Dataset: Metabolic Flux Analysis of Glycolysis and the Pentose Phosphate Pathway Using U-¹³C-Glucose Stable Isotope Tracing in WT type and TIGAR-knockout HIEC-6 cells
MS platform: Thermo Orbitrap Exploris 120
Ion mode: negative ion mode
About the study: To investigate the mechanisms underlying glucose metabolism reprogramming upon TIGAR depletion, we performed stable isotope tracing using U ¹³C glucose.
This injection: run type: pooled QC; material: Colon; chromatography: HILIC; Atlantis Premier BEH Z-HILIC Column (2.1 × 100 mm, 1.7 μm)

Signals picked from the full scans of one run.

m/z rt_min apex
165.8334 3.53 5.1e5
128.8921 3.53 4.7e5
198.9543 3.53 3.6e5
182.8566 3.53 2.6e5
156.9446 3.53 2.4e5
116.0354 3.53 1.1e6
373.1254 3.53 2.1e5
132.8863 3.53 2.1e5
170.8293 3.54 1.7e6
283.0298 3.54 1.7e6
367.1053 3.54 1.6e6
144.8697 3.54 8.0e5
201.0709 3.54 6.1e5
165.8327 3.54 4.6e5
73.0295 3.54 4.4e5
174.8609 3.54 4.4e5
265.0193 3.54 4.0e5
98.0247 3.54 3.5e5
70.9461 3.54 3.1e5
114.9195 3.54 2.5e5
118.8998 3.54 2.5e5
88.0040 3.54 2.1e5
161.8422 3.54 2.1e5
179.8570 3.54 1.9e5
201.8020 3.54 1.8e5
114.9493 3.54 6.5e5
130.8893 3.54 5.0e5
178.8587 3.54 4.6e5
282.0335 3.54 4.5e5
134.0473 3.54 3.2e5
176.8591 3.54 2.1e5
242.7902 3.54 2.0e5
174.8284 3.54 1.8e5
242.9602 3.54 1.7e5
170.8322 3.55 7.7e5
366.1089 3.55 5.9e5
179.8601 3.55 3.7e5
114.9341 3.55 3.1e5
88.0404 3.55 3.1e5
218.8521 3.55 2.7e5
361.0071 3.55 2.7e5
118.9269 3.55 1.8e5
160.9355 3.55 4.0e5
304.9779 3.55 1.9e5
203.0866 3.56 1.4e6
278.9814 3.56 1.1e6
558.4891 3.56 4.7e5
164.0717 3.56 4.2e5
316.7229 3.56 2.6e5
182.8616 3.56 2.5e5
988.1068 3.56 2.4e5
157.8627 3.56 2.1e5
234.8023 3.56 2.1e5
614.4500 3.56 2.0e5
226.0833 3.56 2.0e5
318.7201 3.56 1.9e5
478.5647 3.56 1.9e5
332.6968 3.56 1.3e6
258.7642 3.56 1.2e6
138.8901 3.56 1.0e6
334.6941 3.56 8.2e5
217.8539 3.56 7.0e5
180.8596 3.56 6.0e5
484.5565 3.56 4.7e5
195.9058 3.56 4.7e5
177.8599 3.56 4.7e5
114.0561 3.56 4.3e5
634.4187 3.56 4.2e5
628.4267 3.56 3.8e5
214.8593 3.56 3.8e5
98.9491 3.56 3.3e5
101.0244 3.56 2.9e5
174.8291 3.56 2.4e5
200.8061 3.56 2.4e5
408.6267 3.56 2.3e5
234.7987 3.56 2.0e5
314.7257 3.56 1.9e5
998.0895 3.56 1.9e5
616.4474 3.56 1.9e5
636.4158 3.56 1.9e5
236.7994 3.56 1.8e5
195.8108 3.57 8.9e5
256.7671 3.57 8.5e5
260.7613 3.57 8.0e5
706.3543 3.57 6.9e5
556.4917 3.57 5.8e5
1002.0836 3.57 5.7e5
112.8961 3.57 5.5e5
704.3569 3.57 5.5e5
330.6996 3.57 5.4e5
482.5592 3.57 4.8e5
554.4945 3.57 4.7e5
480.5620 3.57 4.6e5
336.6915 3.57 4.2e5
780.2867 3.57 4.1e5
74.0246 3.57 3.9e5
702.3598 3.57 3.8e5
710.3487 3.57 3.8e5
782.2838 3.57 3.8e5
172.8301 3.57 3.6e5
1008.0757 3.57 3.4e5
778.2896 3.57 2.7e5
817.2532 3.57 2.7e5
994.0982 3.57 2.3e5
992.1009 3.57 2.2e5
856.2157 3.57 2.1e5
986.1100 3.57 2.0e5
990.1046 3.57 1.8e5
197.8079 3.57 1.2e6
155.8656 3.57 9.9e5
1004.0812 3.57 7.6e5
1006.0786 3.57 6.8e5
630.4242 3.57 5.2e5
632.4213 3.57 5.0e5
708.3513 3.57 4.4e5
1000.0869 3.57 4.2e5
114.9207 3.57 3.7e5
560.4865 3.57 3.5e5
818.2519 3.57 2.7e5
690.3801 3.57 2.5e5
486.5539 3.57 2.3e5
784.2817 3.57 2.2e5
238.9129 3.57 2.1e5
262.7588 3.57 2.0e5
182.8345 3.57 2.0e5
1010.0732 3.57 1.9e5
184.8316 3.57 1.9e5
130.0874 3.58 1.0e6
117.9287 3.58 5.1e5
257.8192 3.58 3.2e5
255.8221 3.58 2.8e5
406.6294 3.58 2.3e5
219.8455 3.58 2.2e5
820.2490 3.58 2.1e5
154.8688 3.58 1.9e5
159.9393 3.58 7.3e5
213.9262 3.58 2.7e5
187.8848 3.58 2.0e5
119.0350 3.58 1.6e6
367.1053 3.58 1.5e6
75.0088 3.58 8.3e5
102.0197 3.58 8.2e5
146.0459 3.58 7.8e5
92.0345 3.58 6.1e5
211.9292 3.58 6.0e5
90.0277 3.58 4.3e5
210.9314 3.58 3.6e5
156.9123 3.58 3.6e5
282.8088 3.58 2.7e5
280.8115 3.58 2.4e5
356.7412 3.58 2.3e5
85.0295 3.59 1.5e6
112.9225 3.59 6.3e5
131.0350 3.59 3.1e5
380.7857 3.59 2.0e5
576.7399 3.59 2.0e5
378.7885 3.59 1.7e5
304.8560 3.59 5.0e5
402.8330 3.59 3.5e5
306.8533 3.60 3.6e5
404.8302 3.60 3.2e5
600.7845 3.60 3.1e5
598.7872 3.60 2.4e5
500.8102 3.60 2.0e5
796.7387 3.60 2.5e5
696.7640 3.60 2.4e5
502.8075 3.61 2.0e5
328.9005 3.61 1.7e6
426.8774 3.61 1.3e6
524.8545 3.61 7.3e5
230.9234 3.61 6.0e5
720.8086 3.61 5.3e5
722.8061 3.61 4.6e5
818.7855 3.61 4.5e5
794.7411 3.61 2.0e5
232.9206 3.61 2.0e5
662.7667 3.61 1.9e5
760.7436 3.61 1.9e5
626.8266 3.61 1.9e5
822.7814 3.61 1.8e5
529.9046 3.62 7.5e5
333.9507 3.62 7.0e5
622.8314 3.62 6.9e5
916.7623 3.62 2.7e5
664.7642 3.62 1.9e5
744.8530 3.62 1.1e6
134.9434 3.62 8.9e5
256.9660 3.62 6.2e5
842.8299 3.62 5.6e5
434.9480 3.62 5.6e5
238.9939 3.62 5.4e5
532.9250 3.62 3.2e5
918.7605 3.62 2.7e5
980.7417 3.62 2.0e5
85.0295 3.63 1.2e6
430.9299 3.63 2.6e5
630.9020 3.63 2.6e5
940.8067 3.63 2.1e5
860.7185 3.63 1.8e5
650.8720 3.63 1.8e5
728.8789 3.63 1.8e5
336.9710 3.63 8.3e5
431.9276 3.63 8.2e5
332.9529 3.63 3.7e5
528.9068 3.63 2.7e5
858.7204 3.63 2.6e5
255.9712 3.63 2.4e5
310.9344 3.63 2.2e5
762.7414 3.63 1.8e5
116.0717 3.63 5.2e5
236.9713 3.64 1.3e6
99.0087 3.64 2.7e5
112.9225 3.65 4.5e5
191.9838 3.65 5.2e5
95.0138 3.65 4.5e5
74.0239 3.65 2.8e5
177.0404 3.65 2.6e5
161.0455 3.66 1.2e6
143.0350 3.66 8.2e5
73.0295 3.66 6.6e5
99.0087 3.66 3.1e5
118.0412 3.66 2.5e5
125.0244 3.66 2.3e5
129.0193 3.66 2.1e5
72.0172 3.66 1.8e5
131.0350 3.66 6.0e5
149.0455 3.66 2.2e5
367.1053 3.67 5.0e5
307.0843 3.67 2.3e5
359.1194 3.67 2.1e5
112.9856 3.67 1.0e6
87.0087 3.67 6.0e5
244.0938 3.67 2.0e5
263.0592 3.67 3.6e5
212.0234 3.67 2.8e5
156.9879 3.68 2.2e5
112.9856 3.69 8.1e5
92.0345 3.69 4.0e5
786.7862 3.69 2.7e5
550.8967 3.70 5.5e5
744.8530 3.70 7.5e5
646.8759 3.71 1.4e6
452.9198 3.71 8.3e5
131.0350 3.71 5.3e5
842.8298 3.71 4.1e5
548.8990 3.71 1.5e6
132.9464 3.71 9.0e5
686.8110 3.71 6.6e5
784.7880 3.71 5.3e5
882.7650 3.71 3.9e5
746.8511 3.71 3.8e5
99.0088 3.71 3.1e5
97.0295 3.71 2.1e5
158.9890 3.72 1.3e6
157.9942 3.72 7.6e5
83.0138 3.72 3.7e5
588.8341 3.72 4.1e5
506.8883 3.72 2.4e5
688.8090 3.73 3.2e5
116.0717 3.73 3.8e5
408.9113 3.73 2.1e5
208.1190 3.73 1.9e5
192.0336 3.74 2.4e5
236.9713 3.75 1.4e6
221.0307 3.75 9.0e5
113.0244 3.75 8.9e5
119.0170 3.75 4.8e5
208.1190 3.75 3.9e5
118.0510 3.75 3.4e5
112.9856 3.76 8.9e5
191.9838 3.76 5.2e5
181.0718 3.76 3.4e5
83.0251 3.76 2.1e5
74.0247 3.76 2.1e5
239.0597 3.76 1.9e5
85.0043 3.77 5.8e5
98.9490 3.77 5.1e5
116.9725 3.77 2.6e5
159.9654 3.77 2.2e5
148.0074 3.78 5.7e5
235.9789 3.78 2.2e5
86.0070 3.78 1.8e5
98.9491 3.79 4.6e5
154.9474 3.79 2.3e5
70.9835 3.79 1.8e5
112.9856 3.79 6.2e5
168.9894 3.79 5.0e5
236.9529 3.79 2.3e5
159.9392 3.80 2.1e5
117.9287 3.81 3.1e5
116.9725 3.81 4.8e5
168.9893 3.82 5.0e5
179.0561 3.82 2.2e5
98.9492 3.84 5.0e5
117.9287 3.84 3.5e5
210.9314 3.84 2.1e5
116.9725 3.85 5.8e5
92.9280 3.85 2.1e5
118.9695 3.85 1.8e5
143.9914 3.85 1.7e5
135.8948 3.86 3.8e5
195.9058 3.86 2.6e5
168.9894 3.86 5.6e5
338.0430 3.88 1.3e6
311.0240 3.88 9.2e5
135.8948 3.88 6.1e5
275.0539 3.88 2.2e5
295.0501 3.88 1.2e6
272.0541 3.88 2.3e5
451.0093 3.88 2.2e5
452.0069 3.88 2.2e5
167.8344 3.89 6.7e5
236.9769 3.89 4.0e5
146.8634 3.89 3.7e5
135.8948 3.89 7.7e5
190.8593 3.89 4.3e5
116.0717 3.89 4.0e5
500.1715 3.89 2.7e5
335.0685 3.90 1.7e6
368.9629 3.90 1.2e6
477.1757 3.90 1.2e6
331.9827 3.90 7.4e5
99.9257 3.90 3.0e5
394.9783 3.90 2.5e5
567.0865 3.90 2.1e5
595.1030 3.90 2.1e5
789.2007 3.90 8.6e5
130.0874 3.90 8.3e5
283.2643 3.90 6.0e5
1027.2977 3.90 3.4e5
499.1775 3.90 2.9e5
338.0165 3.90 1.1e6
353.0322 3.90 7.9e5
216.8537 3.90 6.8e5
242.0435 3.90 5.4e5
1011.3236 3.90 4.1e5
594.1052 3.90 1.9e5
354.0300 3.91 1.1e6
494.1925 3.91 6.0e5
335.0223 3.91 5.8e5
774.2295 3.91 3.5e5
112.0517 3.91 2.5e5
85.4681 3.91 2.5e5
217.8539 3.91 2.2e5
75.0088 3.91 2.1e5
237.3396 3.91 2.0e5
327.1310 3.91 1.6e6
79.9573 3.91 1.4e6
773.2029 3.91 9.6e5
532.1075 3.91 7.0e5
159.9392 3.91 5.5e5
209.1547 3.91 5.0e5
735.2709 3.91 4.4e5
281.0984 3.91 2.9e5
531.1099 3.91 2.8e5
411.1554 3.91 2.5e5
641.0903 3.91 2.5e5
235.0756 3.91 2.1e5
367.9654 3.91 2.1e5
161.9136 3.91 2.1e5
79.9564 3.92 1.6e6
355.0276 3.92 3.0e5
236.8447 3.92 3.0e5
136.0072 3.92 2.3e5
240.0844 3.92 2.1e5
201.0710 3.92 1.2e6
773.2267 3.92 1.2e6
173.0568 3.92 6.7e5
751.2423 3.92 3.1e5
607.0421 3.92 3.1e5
238.9688 3.92 2.5e5
237.3368 3.92 2.3e5
143.9156 3.92 2.3e5
1029.2953 3.92 2.2e5
395.0806 3.92 2.2e5
156.9446 3.92 2.0e5
1013.3221 3.92 1.8e5
162.0408 3.93 1.1e6
500.1709 3.93 2.9e5
739.1820 3.93 2.7e5
88.0404 3.93 2.3e5
305.9923 3.93 6.6e5
105.0193 3.93 5.1e5
132.0302 3.93 3.6e5
85.5790 3.93 3.4e5
134.0472 3.93 2.9e5
572.0770 3.93 2.3e5
255.2330 3.94 1.0e6
191.9838 3.94 6.5e5
757.2528 3.94 4.8e5
567.0868 3.94 2.9e5
135.8948 3.94 7.7e5
112.9856 3.94 6.9e5
392.9816 3.94 6.6e5
99.9258 3.94 3.5e5
595.1490 3.94 3.2e5
537.0598 3.94 3.1e5
201.0255 3.94 2.7e5
579.1752 3.94 2.6e5
595.1033 3.94 2.5e5
